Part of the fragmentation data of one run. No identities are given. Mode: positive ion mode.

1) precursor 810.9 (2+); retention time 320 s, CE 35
308.3|24
439.2|33
456.3|26
509.6|22
566.7|31
657.5|25
666.1|191
667.3|29
671.7|22
680.1|571
681.0|83
682.0|22
712.5|32
722.7|143
723.5|37
727.3|26
728.2|46
736.6|999
737.6|267
780.2|37
788.2|150
789.1|36
792.9|46
793.6|126
794.5|22
994.5|53
1065.6|56
1066.6|73
1164.6|179
1165.6|111
1166.5|35
1167.7|21
1221.7|86
1222.8|58
1223.7|27

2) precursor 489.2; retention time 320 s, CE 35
147.2|54
292.9|195
348.7|21
350.8|120
352.8|190
391.0|999
392.0|56

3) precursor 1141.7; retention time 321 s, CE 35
1010.5|37
1011.6|22
1053.7|27
1081.7|999
1082.7|530
1083.7|259
1084.7|72
1121.7|366
1122.7|246
1123.8|108
1124.7|27

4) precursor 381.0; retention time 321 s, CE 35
283.0|303
296.9|51
310.1|47
311.2|190
312.1|999
313.1|132
314.0|93

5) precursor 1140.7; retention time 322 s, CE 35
914.5|21
992.2|23
1010.7|62
1011.6|25
1053.7|32
1054.7|26
1055.7|26
1081.6|999
1082.7|620
1083.7|262
1084.7|84
1111.5|21
1121.7|418
1122.7|218
1123.7|106
1124.8|23

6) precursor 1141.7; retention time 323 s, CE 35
1010.6|47
1011.6|33
1053.6|33
1054.8|26
1081.6|999
1082.7|673
1083.7|255
1084.7|75
1111.7|21
1121.6|442
1122.6|276
1123.7|128
1124.7|23

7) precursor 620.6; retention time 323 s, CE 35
348.9|47
484.7|999
485.7|31
522.7|30

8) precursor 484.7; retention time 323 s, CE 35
212.9|54
348.8|999

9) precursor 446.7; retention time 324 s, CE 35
311.0|999
312.0|21
348.8|411

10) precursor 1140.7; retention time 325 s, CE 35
879.5|22
1010.5|43
1011.7|33
1053.7|30
1054.8|23
1081.6|999
1082.7|611
1083.7|229
1084.7|71
1111.7|46
1121.7|398
1122.7|266
1123.7|76
1124.7|32

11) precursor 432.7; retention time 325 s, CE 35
386.8|999

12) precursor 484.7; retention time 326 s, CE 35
213.1|73
232.1|71
310.9|25
316.0|34
348.9|999
350.9|49
352.9|29
396.9|54
399.0|152
399.9|62
401.0|53
438.0|65
441.2|24

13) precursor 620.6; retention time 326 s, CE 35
232.2|344
232.9|22
234.1|42
316.0|24
446.9|76
450.5|196
451.7|29
452.7|93
456.6|35
467.0|101
473.9|77
474.9|64
484.8|944
485.9|75
488.6|31
499.0|27
516.2|37
532.7|131
534.5|999
535.6|197
536.7|650
542.6|50
546.3|208
547.2|42
550.8|105
576.7|64
596.4|89
599.6|86
604.7|28

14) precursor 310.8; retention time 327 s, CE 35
175.0|833
179.2|25
181.1|22
182.2|22
183.2|37
202.1|34
203.2|33
204.1|68
205.0|40
208.0|49
209.0|36
210.2|25
211.2|120
213.0|999
223.1|192
224.0|62
225.1|557
226.1|88
240.2|67
241.3|25
242.0|33
244.0|246
245.2|61
246.1|419
247.1|184
248.1|37
249.2|36
264.9|34
266.9|30
268.1|377
270.0|81
273.4|39
282.0|676
283.2|119
284.1|188
294.2|30

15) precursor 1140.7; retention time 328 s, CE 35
1010.6|45
1011.6|29
1053.8|53
1054.7|40
1055.7|22
1081.7|999
1082.7|626
1083.7|242
1084.7|69
1111.7|47
1121.7|400
1122.7|237
1123.7|107
1124.7|25

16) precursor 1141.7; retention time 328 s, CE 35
1010.6|45
1011.7|21
1012.6|23
1053.7|35
1054.8|34
1081.7|999
1082.7|611
1083.7|251
1084.7|64
1085.8|21
1111.7|40
1121.7|363
1122.7|239
1123.7|101
1124.8|40

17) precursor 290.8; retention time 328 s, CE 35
122.9|26
206.9|999
208.0|21

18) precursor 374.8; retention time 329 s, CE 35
290.8|999
308.1|293
314.9|20

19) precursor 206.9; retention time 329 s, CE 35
122.9|999

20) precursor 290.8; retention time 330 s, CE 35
123.0|27
206.9|999
207.9|22

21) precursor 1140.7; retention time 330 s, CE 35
914.7|28
1010.6|46
1011.6|28
1053.8|48
1054.8|29
1081.7|999
1082.7|560
1083.7|225
1084.6|43
1111.8|25
1121.8|364
1122.7|251
1123.8|102
1124.7|25

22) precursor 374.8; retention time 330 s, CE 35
290.8|999
308.0|200
314.9|41

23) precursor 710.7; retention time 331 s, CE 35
290.9|94
374.6|24
458.6|306
459.6|23
502.6|20
542.6|999
543.7|39
544.7|138
566.8|22
574.6|29
590.5|34
603.8|36
604.5|175
626.4|345
627.5|32
646.7|33
650.5|100
664.4|31

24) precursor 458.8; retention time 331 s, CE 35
207.0|155
290.8|999
374.6|272

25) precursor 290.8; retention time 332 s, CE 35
122.9|27
206.9|999
207.9|23

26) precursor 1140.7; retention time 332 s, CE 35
1010.5|53
1011.6|26
1053.6|42
1054.6|38
1081.6|999
1082.7|604
1083.7|222
1084.6|69
1111.8|33
1121.7|385
1122.7|229
1123.7|105
1124.7|23

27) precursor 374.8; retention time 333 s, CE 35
290.8|999
308.0|146
315.1|51

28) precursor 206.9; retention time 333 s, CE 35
122.9|999

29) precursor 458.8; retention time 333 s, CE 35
206.9|159
290.8|999
374.6|249
398.8|30

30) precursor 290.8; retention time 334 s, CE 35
123.0|28
206.9|999
208.0|21

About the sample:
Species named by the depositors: Solanum melongena
MS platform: LTQ-FT (Thermo Fisher Scientific)
Sample: organism: Solanum melongena; tissue: fruit; cultivar: Senryounigou
Project: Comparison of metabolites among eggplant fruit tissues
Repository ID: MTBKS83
